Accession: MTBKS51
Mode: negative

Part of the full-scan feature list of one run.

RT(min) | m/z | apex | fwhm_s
18.51 | 191.929 | 2.0e0 | 4
18.52 | 118.988 | 7.7e0 | 3
18.52 | 567.701 | 4.1e0 | 3
18.53 | 159.889 | 1.0e1 | 5
18.53 | 162.929 | 7.2e0 | 4
18.53 | 699.650 | 3.0e0 | 5
18.53 | 656.728 | 3.0e0 | 5
18.53 | 481.800 | 3.0e0 | 3
18.53 | 235.931 | 2.0e0 | 5
18.54 | 173.870 | 2.9e1 | 3
18.54 | 145.929 | 1.6e1 | 4
18.54 | 152.900 | 1.3e1 | 5
18.54 | 158.895 | 6.0e0 | 5
18.54 | 322.832 | 5.6e0 | 5
18.54 | 430.828 | 3.0e0 | 4
18.54 | 147.940 | 2.0e0 | 6
18.54 | 218.863 | 1.8e1 | 4
18.54 | 526.713 | 3.0e0 | 5
18.55 | 162.981 | 1.4e1 | 4
18.56 | 146.937 | 3.4e1 | 5
18.56 | 207.915 | 2.0e0 | 3
18.56 | 679.625 | 2.0e0 | 5
18.57 | 162.891 | 1.6e1 | 6
18.57 | 101.940 | 7.1e0 | 2
18.57 | 278.851 | 3.0e0 | 6
18.58 | 190.926 | 3.6e1 | 10
18.58 | 512.728 | 6.9e0 | 4
18.58 | 129.884 | 6.1e0 | 4
18.58 | 138.012 | 2.0e0 | 3
18.58 | 657.666 | 2.0e0 | 5
18.59 | 206.972 | 2.6e1 | 7
18.59 | 116.927 | 1.1e1 | 4
18.59 | 156.890 | 8.1e0 | 6
18.59 | 278.851 | 3.0e0 | 6
18.59 | 254.854 | 2.0e0 | 4
18.60 | 183.013 | 1.4e1 | 5
18.60 | 152.892 | 1.3e1 | 4
18.60 | 262.858 | 2.3e1 | 6
18.60 | 118.995 | 7.5e0 | 6
18.60 | 139.006 | 3.0e0 | 4
18.60 | 642.643 | 3.0e0 | 4
18.60 | 247.809 | 2.0e0 | 4
18.61 | 411.749 | 2.0e0 | 3
18.62 | 183.018 | 1.4e1 | 4
18.62 | 160.893 | 1.2e1 | 8
18.62 | 162.986 | 1.1e1 | 10
18.62 | 115.923 | 6.1e0 | 6
18.62 | 440.824 | 5.1e0 | 5
18.62 | 161.894 | 4.7e0 | 8
18.62 | 433.725 | 2.0e0 | 6
18.62 | 297.805 | 2.0e0 | 4
18.63 | 115.916 | 4.1e0 | 4
18.64 | 173.873 | 3.3e1 | 17
18.64 | 263.869 | 2.1e1 | 3
18.64 | 145.923 | 9.1e0 | 3
18.64 | 187.940 | 2.0e0 | 6
18.65 | 453.776 | 8.1e0 | 5
18.65 | 146.940 | 3.1e1 | 4
18.65 | 190.929 | 2.9e1 | 3
18.65 | 134.988 | 1.2e1 | 3
18.65 | 132.877 | 5.1e0 | 6
18.65 | 531.719 | 2.0e0 | 4
18.65 | 140.890 | 2.0e0 | 6
18.66 | 129.879 | 1.0e1 | 4
18.66 | 117.932 | 8.1e0 | 4
18.66 | 457.780 | 4.1e0 | 7
18.66 | 530.686 | 3.0e0 | 3
18.67 | 161.888 | 1.0e1 | 3
18.68 | 424.770 | 7.1e0 | 5
18.68 | 103.954 | 6.1e0 | 3
18.70 | 229.010 | 4.1e0 | 4
18.70 | 132.904 | 4.1e0 | 4
18.70 | 773.662 | 2.0e0 | 4
18.70 | 146.938 | 3.2e1 | 12
18.70 | 187.940 | 2.0e0 | 6
18.71 | 297.819 | 4.2e0 | 5
18.71 | 145.880 | 3.7e0 | 5
18.73 | 620.653 | 2.0e0 | 5
18.74 | 206.978 | 1.7e1 | 8
18.74 | 156.892 | 9.1e0 | 5
18.75 | 101.940 | 7.1e0 | 5
18.75 | 459.742 | 4.1e0 | 5
18.75 | 142.946 | 4.1e0 | 5
18.76 | 263.865 | 2.4e1 | 5
18.76 | 134.989 | 1.8e1 | 7
18.76 | 143.889 | 5.1e0 | 7
18.76 | 341.813 | 3.0e0 | 3
18.76 | 601.711 | 3.0e0 | 4
18.76 | 132.863 | 3.0e0 | 5
18.76 | 652.672 | 2.0e0 | 7
18.76 | 502.764 | 2.0e0 | 7
18.77 | 262.853 | 1.7e1 | 4
18.77 | 118.942 | 3.0e0 | 6
18.78 | 188.935 | 4.1e0 | 3
18.78 | 422.800 | 3.0e0 | 4
18.79 | 183.020 | 1.5e1 | 4
18.79 | 498.795 | 5.1e0 | 5
18.80 | 161.889 | 9.1e0 | 5
18.80 | 537.655 | 3.0e0 | 4
18.81 | 178.974 | 1.3e1 | 3
18.81 | 190.930 | 2.6e1 | 12
18.81 | 210.943 | 3.0e0 | 4
18.82 | 671.635 | 4.1e0 | 4
18.83 | 101.943 | 8.1e0 | 4
18.85 | 217.866 | 1.6e1 | 7
18.85 | 183.013 | 1.3e1 | 5
18.85 | 150.912 | 7.1e0 | 3
18.85 | 140.897 | 4.1e0 | 4
18.85 | 215.854 | 4.1e0 | 2
18.86 | 134.984 | 1.2e1 | 8
18.87 | 118.990 | 9.1e0 | 9
18.87 | 171.882 | 3.0e0 | 6
18.87 | 539.704 | 3.0e0 | 4
18.87 | 136.911 | 2.0e0 | 4
18.88 | 158.900 | 5.1e0 | 6
18.89 | 162.896 | 1.4e1 | 6
18.90 | 145.935 | 1.0e1 | 4
18.90 | 129.881 | 5.1e0 | 6
18.90 | 128.930 | 4.1e0 | 3
18.90 | 322.832 | 3.0e0 | 4
18.90 | 230.858 | 3.0e0 | 3
18.92 | 146.938 | 2.5e1 | 11
18.93 | 156.896 | 9.2e0 | 11
18.94 | 150.909 | 9.0e0 | 4
18.94 | 172.870 | 4.1e0 | 5
18.94 | 296.832 | 3.0e0 | 5
18.95 | 105.940 | 5.1e0 | 4
18.96 | 118.995 | 1.0e1 | 5
18.97 | 160.895 | 1.1e1 | 12
18.97 | 180.896 | 6.1e0 | 4
18.97 | 105.935 | 6.1e0 | 13
18.97 | 132.870 | 5.1e0 | 4
18.97 | 391.795 | 3.0e0 | 3
18.97 | 143.895 | 2.0e0 | 4
18.98 | 173.867 | 2.2e1 | 5
18.98 | 162.982 | 2.0e1 | 5
18.98 | 178.983 | 1.1e1 | 3
18.98 | 161.893 | 9.6e0 | 5
18.98 | 250.832 | 3.0e0 | 4
18.99 | 100.933 | 6.1e0 | 3
19.00 | 138.009 | 2.0e0 | 3
19.01 | 145.927 | 1.1e1 | 5
19.01 | 118.992 | 1.0e1 | 2
19.02 | 103.920 | 1.3e1 | 22
19.03 | 336.856 | 5.1e0 | 4
19.03 | 134.989 | 1.1e1 | 7
19.03 | 159.894 | 1.1e1 | 5
19.03 | 117.933 | 5.2e0 | 3
19.03 | 165.912 | 4.1e0 | 4
19.04 | 218.865 | 1.4e1 | 4
19.04 | 105.931 | 3.0e0 | 2
19.06 | 148.899 | 6.1e0 | 5
19.06 | 496.737 | 4.1e0 | 5
19.07 | 190.927 | 2.7e1 | 14
19.07 | 364.804 | 5.1e0 | 3
19.08 | 130.895 | 3.0e0 | 6
19.09 | 173.871 | 1.9e1 | 7
19.10 | 101.939 | 6.1e0 | 4
19.10 | 190.865 | 4.1e0 | 7
19.10 | 613.668 | 3.0e0 | 5
19.13 | 118.942 | 4.1e0 | 5
19.14 | 152.899 | 1.2e1 | 4
19.14 | 100.942 | 6.1e0 | 5
19.14 | 216.975 | 2.0e0 | 4
19.15 | 118.994 | 1.1e1 | 4
19.15 | 115.921 | 6.1e0 | 6
19.16 | 100.933 | 6.1e0 | 5
19.16 | 656.716 | 4.1e0 | 3
19.16 | 580.719 | 3.0e0 | 4
19.17 | 162.981 | 1.3e1 | 3
19.17 | 158.885 | 4.1e0 | 4
19.18 | 116.927 | 1.7e1 | 16
19.18 | 190.924 | 1.5e1 | 5
19.19 | 151.921 | 3.6e0 | 4
19.20 | 307.849 | 7.1e0 | 3
19.20 | 135.990 | 3.0e0 | 3
19.21 | 103.917 | 1.0e1 | 3
19.24 | 134.989 | 1.4e1 | 4
19.24 | 159.890 | 9.1e0 | 5
19.25 | 262.865 | 1.1e1 | 5
19.25 | 174.876 | 1.0e1 | 8
19.25 | 152.898 | 8.1e0 | 3
19.25 | 105.937 | 7.1e0 | 4
19.25 | 316.864 | 3.6e0 | 4
19.26 | 173.875 | 1.7e1 | 6
19.26 | 364.781 | 3.0e0 | 5
19.27 | 145.930 | 8.7e0 | 6
19.27 | 387.813 | 5.1e0 | 4
19.27 | 230.879 | 3.0e0 | 3
19.29 | 134.985 | 1.0e1 | 7
19.30 | 183.015 | 1.8e1 | 24
19.30 | 217.860 | 1.2e1 | 5
19.30 | 180.968 | 3.0e0 | 5
19.31 | 352.856 | 1.1e1 | 4
19.31 | 173.871 | 1.7e1 | 10
19.33 | 158.902 | 5.1e0 | 4
19.33 | 599.705 | 2.0e0 | 5
19.34 | 152.890 | 7.1e0 | 4
19.35 | 160.893 | 1.1e1 | 7
19.35 | 262.862 | 1.1e1 | 5
